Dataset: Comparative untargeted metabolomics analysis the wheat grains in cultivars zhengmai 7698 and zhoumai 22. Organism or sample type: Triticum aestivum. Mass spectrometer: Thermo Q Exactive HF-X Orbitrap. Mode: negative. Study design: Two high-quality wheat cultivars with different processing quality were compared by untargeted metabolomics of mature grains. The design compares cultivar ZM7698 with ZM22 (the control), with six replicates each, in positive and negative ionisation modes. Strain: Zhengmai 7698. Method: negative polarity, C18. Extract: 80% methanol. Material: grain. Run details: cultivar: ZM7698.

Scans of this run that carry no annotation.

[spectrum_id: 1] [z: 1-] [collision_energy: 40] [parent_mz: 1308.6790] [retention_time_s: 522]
219.041 <13>
285.010 <15>
300.961 <33>
301.002 <100>
444.055 <16>
533.959 <17>
710.148 <31>

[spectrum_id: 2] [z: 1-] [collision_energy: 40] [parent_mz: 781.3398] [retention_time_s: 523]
91.037 <36>
131.919 <33>
300.968 <100>
301.019 <63>
308.921 <35>
328.869 <31>

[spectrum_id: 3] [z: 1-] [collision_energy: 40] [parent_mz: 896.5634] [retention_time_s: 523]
112.985 <75>
124.140 <27>
159.998 <23>
257.993 <25>
300.983 <100>
342.370 <27>

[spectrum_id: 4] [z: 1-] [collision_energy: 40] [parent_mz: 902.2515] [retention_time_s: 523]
75.006 <15>
92.917 <16>
144.817 <17>
300.975 <100>
301.016 <47>
532.173 <20>
709.959 <24>
710.071 <24>

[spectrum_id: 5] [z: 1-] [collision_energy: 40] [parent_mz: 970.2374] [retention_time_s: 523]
68.069 <25>
120.892 <26>
129.919 <26>
145.147 <26>
145.938 <27>
300.965 <100>
301.024 <52>
352.004 <25>
365.961 <27>
430.263 <28>

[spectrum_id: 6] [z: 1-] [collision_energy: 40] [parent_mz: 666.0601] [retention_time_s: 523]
184.041 <23>
214.049 <100>
300.993 <32>
352.698 <7>
666.061 <54>

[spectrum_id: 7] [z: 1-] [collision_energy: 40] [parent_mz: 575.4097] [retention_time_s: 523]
98.125 <10>
105.034 <12>
117.862 <12>
133.029 <24>
279.234 <14>
300.987 <99>
334.250 <11>
560.393 <16>
575.415 <100>

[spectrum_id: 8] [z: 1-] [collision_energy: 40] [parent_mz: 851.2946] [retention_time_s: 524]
66.984 <14>
130.026 <16>
296.334 <18>
300.983 <100>
560.397 <16>
598.404 <17>
710.421 <28>

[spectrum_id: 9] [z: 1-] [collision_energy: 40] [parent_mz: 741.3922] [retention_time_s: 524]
158.865 <8>
158.880 <8>
191.174 <8>
255.234 <11>
277.221 <14>
278.225 <10>
300.998 <100>
628.779 <8>
639.500 <8>
715.731 <35>

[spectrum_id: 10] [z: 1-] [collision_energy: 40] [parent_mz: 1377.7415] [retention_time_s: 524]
167.929 <17>
239.156 <17>
247.136 <15>
300.932 <22>
300.992 <100>
301.055 <15>
437.130 <22>
472.196 <13>
697.812 <16>
701.944 <14>

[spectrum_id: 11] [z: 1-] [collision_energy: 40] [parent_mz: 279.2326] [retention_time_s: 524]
96.960 <1>
215.952 <3>
218.990 <1>
238.996 <1>
259.004 <1>
279.233 <100>

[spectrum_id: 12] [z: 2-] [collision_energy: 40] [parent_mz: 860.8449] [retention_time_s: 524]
216.165 <63>
216.192 <100>
300.995 <41>
455.224 <18>
1548.551 <23>

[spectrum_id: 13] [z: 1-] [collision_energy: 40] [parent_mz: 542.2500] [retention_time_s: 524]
78.958 <51>
96.969 <8>
129.903 <5>
152.995 <100>
205.986 <5>
280.025 <6>
300.996 <26>
348.401 <5>
455.222 <10>
542.250 <73>

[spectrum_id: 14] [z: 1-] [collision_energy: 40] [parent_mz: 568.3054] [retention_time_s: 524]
128.035 <11>
143.046 <10>
160.008 <6>
213.787 <100>
272.092 <10>
288.068 <6>
300.974 <15>
306.077 <25>
533.123 <6>
568.312 <13>

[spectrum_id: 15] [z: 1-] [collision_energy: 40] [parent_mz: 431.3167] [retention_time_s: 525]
78.958 <44>
96.969 <5>
125.096 <2>
130.982 <3>
152.995 <100>
158.977 <4>
171.005 <3>
226.966 <2>
300.986 <5>
431.316 <3>

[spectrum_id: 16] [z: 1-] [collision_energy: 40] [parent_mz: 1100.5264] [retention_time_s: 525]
112.985 <24>
196.821 <18>
200.963 <21>
262.149 <20>
300.992 <100>
301.051 <27>
354.329 <17>
443.784 <21>
711.527 <19>

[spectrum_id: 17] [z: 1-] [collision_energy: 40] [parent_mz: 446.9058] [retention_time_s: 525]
118.966 <3>
146.960 <45>
174.955 <100>
225.010 <4>
242.943 <45>
300.982 <9>
310.930 <7>

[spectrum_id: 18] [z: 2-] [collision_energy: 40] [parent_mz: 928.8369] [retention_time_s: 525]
210.106 <9>
215.387 <100>
253.067 <10>
288.390 <9>
300.986 <30>
505.703 <10>
678.332 <10>

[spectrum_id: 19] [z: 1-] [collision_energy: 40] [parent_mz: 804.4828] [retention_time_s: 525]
78.958 <14>
244.237 <10>
255.233 <45>
277.221 <17>
279.237 <30>
281.249 <100>
300.967 <35>
301.012 <46>
583.330 <9>
744.563 <17>

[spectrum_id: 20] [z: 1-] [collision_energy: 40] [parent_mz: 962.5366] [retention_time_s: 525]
301.007 <100>
322.762 <17>
336.732 <18>
480.882 <21>
533.367 <20>
709.432 <37>
861.191 <21>

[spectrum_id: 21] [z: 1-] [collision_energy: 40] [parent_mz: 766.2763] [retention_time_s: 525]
78.959 <7>
168.044 <4>
279.201 <4>
279.233 <100>
300.979 <11>
401.100 <2>
504.316 <4>
709.648 <4>

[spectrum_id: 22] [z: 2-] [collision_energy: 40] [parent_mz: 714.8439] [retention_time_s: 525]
112.976 <5>
152.995 <12>
158.909 <5>
167.197 <5>
255.233 <91>
279.233 <100>
281.247 <11>
300.985 <41>
709.743 <10>
780.419 <5>

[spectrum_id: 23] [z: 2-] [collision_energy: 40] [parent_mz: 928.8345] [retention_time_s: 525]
138.085 <13>
216.091 <100>
216.117 <34>
227.561 <14>
230.357 <15>
300.998 <38>
328.698 <16>
333.700 <15>
761.091 <16>
772.646 <15>

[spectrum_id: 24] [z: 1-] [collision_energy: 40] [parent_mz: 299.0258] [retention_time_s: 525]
150.990 <27>
190.993 <14>
216.065 <15>
216.105 <22>
238.995 <14>
253.256 <12>
266.968 <18>
278.989 <19>
281.253 <11>
282.995 <100>

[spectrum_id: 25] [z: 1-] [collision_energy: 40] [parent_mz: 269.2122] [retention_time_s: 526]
71.049 <10>
83.050 <2>
132.979 <1>
197.193 <2>
223.208 <3>
225.222 <26>
228.989 <4>
249.000 <3>
251.201 <5>
269.212 <100>

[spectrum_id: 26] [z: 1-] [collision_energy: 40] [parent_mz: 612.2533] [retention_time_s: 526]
78.959 <8>
279.233 <100>
300.969 <30>
301.013 <34>
461.920 <7>
476.278 <60>
544.276 <21>

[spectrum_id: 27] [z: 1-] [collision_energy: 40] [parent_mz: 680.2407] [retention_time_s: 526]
112.985 <19>
143.885 <13>
241.106 <11>
279.234 <100>
301.002 <76>
348.999 <14>
476.278 <90>
544.270 <31>
550.532 <13>

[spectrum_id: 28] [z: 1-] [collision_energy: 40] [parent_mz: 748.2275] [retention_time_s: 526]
112.985 <40>
190.152 <25>
255.235 <48>
279.234 <100>
280.238 <33>
300.977 <99>
355.989 <26>
484.682 <26>
544.271 <34>
711.116 <54>

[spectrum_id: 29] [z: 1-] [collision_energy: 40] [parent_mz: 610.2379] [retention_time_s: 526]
78.959 <42>
110.975 <20>
114.873 <16>
152.995 <100>
300.977 <24>
301.014 <21>
422.280 <14>
542.250 <76>
610.244 <22>

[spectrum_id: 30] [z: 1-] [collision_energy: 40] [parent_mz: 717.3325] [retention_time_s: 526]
65.048 <33>
112.986 <24>
238.237 <24>
255.234 <33>
256.239 <35>
281.253 <59>
282.257 <55>
300.987 <100>
301.047 <25>

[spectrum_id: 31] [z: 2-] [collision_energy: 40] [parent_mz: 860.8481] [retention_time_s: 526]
139.657 <10>
151.257 <11>
205.593 <10>
215.007 <28>
215.032 <100>
269.262 <12>
272.301 <10>
301.007 <28>
1052.421 <11>

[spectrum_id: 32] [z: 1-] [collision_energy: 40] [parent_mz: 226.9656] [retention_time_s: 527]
86.993 <7>
92.995 <6>
102.988 <12>
114.988 <18>
130.983 <87>
142.993 <8>
158.978 <100>
163.000 <7>
178.994 <9>
206.989 <8>

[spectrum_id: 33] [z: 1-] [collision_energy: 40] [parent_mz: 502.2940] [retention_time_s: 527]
78.958 <18>
152.995 <4>
168.043 <4>
224.069 <10>
242.081 <2>
277.217 <100>
301.007 <5>
502.294 <64>

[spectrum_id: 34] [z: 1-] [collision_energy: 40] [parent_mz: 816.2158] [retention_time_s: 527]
108.037 <6>
190.180 <7>
214.209 <100>
279.236 <8>
300.982 <30>
442.150 <7>

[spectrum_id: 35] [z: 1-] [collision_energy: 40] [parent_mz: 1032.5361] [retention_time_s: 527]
112.986 <35>
300.978 <100>
684.277 <24>
710.235 <46>

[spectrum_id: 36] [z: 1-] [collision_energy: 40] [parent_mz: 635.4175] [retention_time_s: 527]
163.935 <8>
213.855 <100>
213.881 <28>
237.040 <7>
255.235 <9>
300.997 <32>
410.126 <8>

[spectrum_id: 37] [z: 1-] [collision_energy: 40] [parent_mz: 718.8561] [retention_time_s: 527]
80.868 <33>
206.975 <35>
297.300 <30>
300.987 <100>
401.921 <32>

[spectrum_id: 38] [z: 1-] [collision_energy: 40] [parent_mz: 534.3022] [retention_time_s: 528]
78.958 <10>
169.130 <8>
279.233 <100>
300.992 <45>
312.291 <94>
476.279 <46>

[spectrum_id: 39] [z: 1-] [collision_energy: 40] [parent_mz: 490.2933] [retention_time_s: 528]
78.958 <12>
96.871 <4>
216.098 <4>
216.174 <35>
224.070 <5>
265.217 <48>
279.233 <100>
300.987 <12>
490.294 <53>

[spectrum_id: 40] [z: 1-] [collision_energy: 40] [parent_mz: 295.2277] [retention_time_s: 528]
57.034 <7>
59.013 <32>
86.993 <5>
102.989 <5>
114.988 <17>
130.983 <54>
158.978 <100>
206.989 <6>
226.966 <15>
295.228 <98>

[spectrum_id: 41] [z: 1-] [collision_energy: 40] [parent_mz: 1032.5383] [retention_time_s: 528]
112.985 <68>
300.996 <100>
364.983 <28>
406.297 <31>
407.842 <28>
691.266 <35>
1008.251 <32>

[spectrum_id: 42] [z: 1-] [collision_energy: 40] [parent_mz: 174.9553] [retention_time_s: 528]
118.965 <32>
146.960 <100>
160.976 <5>
174.955 <18>

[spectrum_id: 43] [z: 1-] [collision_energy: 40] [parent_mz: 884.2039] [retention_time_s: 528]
130.012 <10>
184.993 <10>
241.223 <10>
300.990 <100>
520.518 <9>
582.910 <10>
639.483 <10>
702.946 <9>
711.036 <31>
754.741 <10>

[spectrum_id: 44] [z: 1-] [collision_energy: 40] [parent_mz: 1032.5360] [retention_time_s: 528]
112.985 <34>
300.985 <100>
628.747 <16>
674.272 <17>
710.748 <30>

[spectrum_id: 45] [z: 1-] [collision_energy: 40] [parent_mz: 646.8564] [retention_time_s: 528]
77.915 <14>
215.981 <100>
216.008 <46>
301.002 <25>

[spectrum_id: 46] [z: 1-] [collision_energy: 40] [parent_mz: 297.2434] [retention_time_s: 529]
132.982 <1>
155.109 <2>
160.975 <2>
171.102 <4>
228.991 <1>
248.999 <1>
256.988 <2>
276.995 <2>
279.233 <6>
297.243 <100>

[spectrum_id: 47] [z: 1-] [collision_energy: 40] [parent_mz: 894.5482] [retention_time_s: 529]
70.936 <19>
112.986 <72>
238.848 <22>
300.966 <37>
301.008 <100>
710.355 <39>

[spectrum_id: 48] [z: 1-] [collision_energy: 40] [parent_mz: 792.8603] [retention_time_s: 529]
66.899 <44>
92.058 <41>
122.899 <47>
122.927 <40>
126.165 <47>
288.905 <41>
300.988 <100>
323.366 <46>
430.082 <43>

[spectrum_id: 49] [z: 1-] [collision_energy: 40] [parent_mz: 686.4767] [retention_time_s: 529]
78.958 <22>
118.980 <12>
152.996 <42>
155.131 <12>
159.813 <10>
227.202 <100>
300.970 <22>
301.014 <22>
495.455 <12>
686.479 <69>

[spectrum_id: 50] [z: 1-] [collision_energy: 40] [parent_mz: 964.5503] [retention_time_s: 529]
112.985 <15>
177.009 <10>
214.774 <100>
245.763 <8>
300.977 <17>
321.223 <7>
364.149 <7>
419.996 <7>
471.132 <7>

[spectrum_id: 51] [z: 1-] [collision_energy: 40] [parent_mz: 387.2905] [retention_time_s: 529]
80.965 <4>
112.984 <16>
114.988 <7>
159.089 <2>
250.966 <3>
301.001 <15>
319.197 <2>
326.990 <3>
367.007 <3>
387.290 <100>

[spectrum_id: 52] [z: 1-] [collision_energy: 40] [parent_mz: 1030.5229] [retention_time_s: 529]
112.985 <20>
215.069 <100>
215.094 <19>
300.999 <29>
349.185 <11>
517.968 <10>
533.692 <10>
636.250 <10>
801.408 <12>
809.817 <11>

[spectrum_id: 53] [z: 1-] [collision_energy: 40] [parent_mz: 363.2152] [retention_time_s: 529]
59.013 <25>
86.993 <5>
114.987 <16>
130.983 <49>
158.978 <100>
226.966 <41>
295.228 <52>
301.009 <8>
342.999 <6>
363.213 <24>

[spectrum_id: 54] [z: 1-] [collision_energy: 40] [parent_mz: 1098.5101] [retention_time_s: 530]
112.985 <24>
301.006 <100>
348.044 <20>
594.601 <21>
709.529 <37>
964.377 <20>

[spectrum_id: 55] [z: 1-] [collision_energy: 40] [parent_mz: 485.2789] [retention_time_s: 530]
53.919 <4>
79.957 <4>
95.952 <1>
96.959 <35>
102.957 <1>
122.976 <3>
215.081 <13>
300.984 <3>
349.242 <2>
485.279 <100>

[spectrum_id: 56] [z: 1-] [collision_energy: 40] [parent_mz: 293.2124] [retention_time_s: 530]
89.023 <40>
96.959 <46>
112.986 <4>
156.998 <6>
157.011 <31>
221.156 <6>
225.189 <10>
252.993 <8>
272.999 <7>
293.217 <100>

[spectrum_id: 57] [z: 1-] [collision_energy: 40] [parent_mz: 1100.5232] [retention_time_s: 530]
112.985 <21>
142.879 <18>
271.022 <16>
300.976 <100>
301.018 <27>
522.515 <17>
616.848 <16>
641.991 <19>
709.638 <35>
805.331 <17>

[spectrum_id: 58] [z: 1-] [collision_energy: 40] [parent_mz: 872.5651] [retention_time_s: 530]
63.032 <26>
70.924 <33>
232.865 <27>
300.968 <73>
301.011 <100>
526.294 <26>
566.153 <30>
709.589 <36>
709.710 <54>

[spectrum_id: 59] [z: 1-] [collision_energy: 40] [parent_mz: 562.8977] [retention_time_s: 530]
78.958 <7>
112.984 <11>
222.963 <6>
253.093 <15>
254.100 <7>
277.217 <34>
279.233 <60>
280.236 <100>
290.949 <13>
502.294 <44>

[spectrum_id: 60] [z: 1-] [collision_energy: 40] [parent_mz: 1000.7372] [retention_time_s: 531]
78.959 <21>
258.320 <6>
279.201 <15>
279.233 <100>
300.990 <40>
314.840 <7>
710.506 <9>
710.630 <10>
776.859 <6>
1000.737 <64>
